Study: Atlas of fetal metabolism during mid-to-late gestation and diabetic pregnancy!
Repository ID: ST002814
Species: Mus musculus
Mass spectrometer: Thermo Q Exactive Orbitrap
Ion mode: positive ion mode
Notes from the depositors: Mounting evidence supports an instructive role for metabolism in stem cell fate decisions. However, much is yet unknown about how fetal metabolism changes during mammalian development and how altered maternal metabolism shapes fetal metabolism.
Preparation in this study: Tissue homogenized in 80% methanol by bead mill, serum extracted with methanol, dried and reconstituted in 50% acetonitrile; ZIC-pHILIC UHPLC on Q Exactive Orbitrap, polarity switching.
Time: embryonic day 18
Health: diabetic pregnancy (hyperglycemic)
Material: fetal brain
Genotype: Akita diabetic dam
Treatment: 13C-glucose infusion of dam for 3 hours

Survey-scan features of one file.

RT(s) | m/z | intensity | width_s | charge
1198 | 212.0778 | 7.4e3 | 91 | -
1198 | 212.0688 | 5.0e3 | 56 | -
1198 | 155.9817 | 4.6e3 | 42 | -
1198 | 156.9452 | 4.3e3 | 24 | -
1198 | 205.1180 | 3.7e3 | 24 | -
1201 | 214.9389 | 3.8e3 | 39 | -
1205 | 200.9505 | 4.3e3 | 45 | -
1205 | 213.0161 | 3.6e3 | 49 | -
1209 | 379.8979 | 4.8e3 | 28 | -
1209 | 188.0241 | 4.3e3 | 38 | -
1209 | 458.8846 | 4.2e3 | 67 | -
1212 | 321.9119 | 6.4e3 | 259 | -
1212 | 160.1078 | 3.4e3 | 45 | -
1216 | 120.0237 | 1.6e4 | 322 | -
1216 | 180.0025 | 9.4e3 | 273 | -
1216 | 212.1142 | 7.4e3 | 70 | -
1216 | 405.1984 | 3.9e3 | 35 | -
1216 | 284.2940 | 3.5e3 | 42 | -
1219 | 273.9594 | 6.2e4 | 290 | -
1219 | 212.0719 | 7.7e3 | 160 | -
1223 | 198.0007 | 3.6e4 | 280 | -
1223 | 294.0244 | 7.8e3 | 276 | -
1223 | 538.8383 | 6.1e3 | 255 | -
1226 | 274.9433 | 1.9e4 | 283 | -
1226 | 228.9504 | 9.0e3 | 273 | -
1226 | 437.8974 | 7.8e3 | 269 | -
1226 | 198.1121 | 4.0e3 | 164 | -
1226 | 318.9379 | 3.9e3 | 39 | -
1226 | 99.0556 | 3.9e3 | 42 | -
1226 | 171.1202 | 3.5e3 | 63 | -
1226 | 118.0907 | 3.5e3 | 31 | -
1230 | 89.1078 | 1.6e5 | 234 | 1
1230 | 72.0814 | 3.9e4 | 234 | -
1230 | 166.0642 | 1.7e4 | 332 | -
1230 | 269.0039 | 1.7e4 | 286 | -
1230 | 437.9239 | 7.8e3 | 255 | -
1230 | 225.1224 | 4.7e3 | 175 | -
1230 | 101.0600 | 4.1e3 | 162 | -
1230 | 215.0760 | 3.9e3 | 63 | -
1230 | 445.0541 | 3.5e3 | 24 | -
